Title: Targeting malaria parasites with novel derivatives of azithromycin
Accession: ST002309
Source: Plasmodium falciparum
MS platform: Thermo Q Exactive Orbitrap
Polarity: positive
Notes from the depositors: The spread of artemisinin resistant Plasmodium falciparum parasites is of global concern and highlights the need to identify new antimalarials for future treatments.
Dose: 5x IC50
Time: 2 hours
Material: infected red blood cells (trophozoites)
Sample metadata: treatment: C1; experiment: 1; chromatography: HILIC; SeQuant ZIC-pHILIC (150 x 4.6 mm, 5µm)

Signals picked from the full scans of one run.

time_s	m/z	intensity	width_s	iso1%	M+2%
1002	583.647	2.5e4	8	-	-
1003	584.089	1.5e5	12	-	-
1004	340.718	3.2e4	6	-	-
1004	642.974	2.6e4	11	-	-
1005	359.237	1.6e5	60	19	-
1005	348.785	1.3e5	47	-	-
1005	405.009	4.1e4	9	-	-
1005	242.090	4.0e4	12	-	-
1005	658.604	2.8e4	11	-	-
1005	842.542	2.7e4	8	-	-
1005	362.789	2.6e4	6	-	-
1006	204.134	1.3e5	19	-	-
1006	222.153	8.1e4	35	-	-
1006	186.016	3.4e4	9	-	-
1007	491.300	8.3e4	48	-	-
1007	340.315	3.5e4	36	-	-
1007	243.981	3.4e4	12	-	-
1007	248.124	3.3e4	4	-	-
1008	350.783	4.8e4	23	-	-
1008	398.324	4.0e4	33	-	-
1008	506.698	3.7e4	19	-	-
1008	308.568	2.5e4	5	-	-
1009	214.850	7.0e4	66	-	-
1009	251.054	6.5e4	57	-	-
1009	453.237	3.0e4	10	-	-
1009	302.899	2.6e4	22	-	-
1010	138.919	1.0e5	33	-	-
1010	359.739	1.0e5	31	-	-
1010	96.928	4.8e4	11	-	-
1010	288.007	4.0e4	17	-	-
1010	492.302	3.9e4	9	-	-
1010	227.219	3.0e4	12	-	-
1010	130.966	2.9e4	9	-	-
1010	279.687	2.9e4	5	-	-
1012	413.790	4.2e4	23	-	-
1012	364.065	4.2e4	13	-	-
1012	350.763	3.2e4	24	-	-
1013	252.806	4.2e4	34	-	-
1013	462.350	4.0e4	10	-	-
1013	296.834	3.3e4	4	-	-
1013	173.129	2.9e4	16	-	-
1014	642.629	2.9e4	17	-	-
1014	822.541	2.8e4	9	-	-
1014	392.831	2.8e4	5	-	-
1014	586.652	2.7e4	13	-	-
1014	532.722	2.5e4	7	-	-
1015	250.808	1.3e5	53	-	-
1015	770.587	3.1e4	5	-	-
1015	191.066	2.8e4	8	-	-
1016	194.033	3.7e4	17	-	-
1016	373.547	3.3e4	6	-	-
1016	340.829	3.1e4	7	-	-
1017	337.172	7.4e4	15	-	-
1017	412.764	3.9e4	6	-	-
1017	306.774	3.2e4	32	-	-
1017	338.832	2.8e4	27	-	-
1017	212.056	2.7e4	11	-	-
1017	139.050	2.6e4	6	-	-
1018	448.740	3.6e4	5	-	-
1019	123.055	4.1e4	18	-	-
1019	522.672	3.6e4	25	-	-
1019	782.037	2.7e4	15	-	-
1020	252.048	9.1e4	73	-	-
1020	221.024	7.6e4	16	-	-
1020	257.152	4.6e4	9	-	-
1020	340.717	3.8e4	20	-	-
1020	453.449	3.5e4	13	-	-
1020	670.634	3.1e4	12	-	-
1020	548.697	3.0e4	14	-	-
1020	472.881	3.0e4	16	-	-
1020	103.131	3.0e4	5	-	-
1020	310.243	2.5e4	30	-	-
1021	232.140	1.6e5	20	-	-
1021	340.327	5.8e4	15	-	-
1021	277.103	4.6e4	8	-	-
1021	340.179	4.5e4	8	-	-
1021	212.129	4.4e4	9	-	-
1021	227.212	3.8e4	13	-	-
1021	453.221	2.6e4	11	-	-
1021	464.517	2.5e4	10	-	-
1022	744.083	1.9e5	16	31	-
1022	146.165	1.9e5	102	-	-
1022	717.466	4.6e4	25	-	-
1022	243.026	3.4e4	13	-	-
1022	290.146	3.4e4	10	-	-
1023	298.993	9.8e4	13	-	-
1023	276.832	4.1e4	19	-	-
1023	225.016	3.5e4	5	-	-
1023	244.202	2.9e4	26	-	-
1023	427.094	2.9e4	12	-	-
1023	243.144	2.8e4	11	-	-
1024	94.930	1.7e5	36	-	-
1024	336.949	5.8e4	13	-	-
1024	342.265	4.2e4	7	-	-
1024	622.033	4.2e4	12	-	-
1024	251.164	4.1e4	13	-	-
1024	265.886	3.1e4	11	-	-
1024	837.052	2.8e4	7	-	-
1024	239.616	2.6e4	7	-	-
1024	376.788	2.5e4	40	-	-
